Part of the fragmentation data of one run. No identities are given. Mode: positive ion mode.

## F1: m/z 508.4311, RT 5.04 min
174.1476(10)
307.1136(3)
325.3085(13)
419.3500(9)
428.3903(19)
446.3918(15)
449.3440(6)
458.3705(5)
458.4217(100)
467.3453(4)
475.2914(5)
475.3072(2)
485.3600(83)
492.4085(2)

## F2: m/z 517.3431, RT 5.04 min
174.1480(4)
325.3109(15)
419.3170(6)
428.3905(26)
446.3777(2)
446.3973(9)
449.3531(3)
458.4202(100)
483.8415(2)
485.3612(86)
492.4127(5)
508.4304(9)
517.3488(79)

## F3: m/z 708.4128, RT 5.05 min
88.1128(23)
184.0728(29)
325.3123(1)
428.3876(4)
429.3393(1)
446.3969(2)
458.4182(15)
485.3602(14)
492.4099(1)
508.4323(2)
517.3491(26)
645.3306(3)
687.5430(47)
708.4142(100)

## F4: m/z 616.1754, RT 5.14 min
149.0232(15)
167.0327(3)
191.0691(4)
209.0803(9)
224.0667(1)
279.1585(8)
391.2846(36)
478.3884(70)
478.4511(2)
498.1424(3)
557.1605(15)
571.3303(2)
616.1755(100)

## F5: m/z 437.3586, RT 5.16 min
149.0227(98)
150.0258(29)
167.0336(19)
177.0055(9)
177.0434(23)
195.0164(27)
195.0534(18)
219.0557(54)
219.0889(12)
237.0643(28)
237.1024(14)
279.0922(100)
279.1516(11)
392.2876(42)

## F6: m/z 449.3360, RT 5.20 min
59.0631(100)
59.0875(3)
121.0279(2)
149.0227(66)
167.0340(11)
191.0721(5)
209.0797(5)
279.1624(6)
301.1413(8)
391.2777(11)
391.2962(11)
413.2668(92)
436.3435(29)
449.3347(11)

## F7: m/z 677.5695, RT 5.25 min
184.0733(100)
185.0762(29)
186.0776(14)
352.3576(17)
617.1783(20)
659.5378(3)
675.3848(2)

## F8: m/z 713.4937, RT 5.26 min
184.0730(18)
185.0764(5)
186.0774(2)
617.1760(7)
654.4236(9)
677.5482(100)
713.4973(41)

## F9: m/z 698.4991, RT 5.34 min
184.0731(58)
515.4627(4)
621.3410(3)
639.4538(7)
675.5419(100)

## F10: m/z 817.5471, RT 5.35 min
184.0729(46)
217.1590(5)
219.1741(28)
346.1768(5)
564.3419(17)
632.3306(6)
683.5490(2)
688.3901(8)
698.5282(5)
701.5595(100)
744.4589(3)
758.5679(25)
782.5081(8)
817.5435(37)

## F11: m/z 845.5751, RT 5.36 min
184.0733(17)
219.1747(22)
346.1775(7)
564.3433(26)
632.3306(19)
698.5412(6)
701.5566(100)
758.5673(24)
782.5070(12)
804.5623(8)
817.5495(43)
822.5035(93)
822.5558(48)
845.5784(53)

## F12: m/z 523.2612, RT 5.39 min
131.0850(4)
149.0231(12)
150.0262(10)
151.0288(8)
159.0205(3)
159.0806(16)
167.0363(3)
191.0715(2)
209.0837(2)
210.0860(3)
215.0845(3)
340.3571(100)
393.2942(11)
523.2606(16)

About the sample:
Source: Homo sapiens
Study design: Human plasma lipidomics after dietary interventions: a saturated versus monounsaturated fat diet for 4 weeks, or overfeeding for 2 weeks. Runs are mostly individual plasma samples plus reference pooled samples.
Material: plasma
Title: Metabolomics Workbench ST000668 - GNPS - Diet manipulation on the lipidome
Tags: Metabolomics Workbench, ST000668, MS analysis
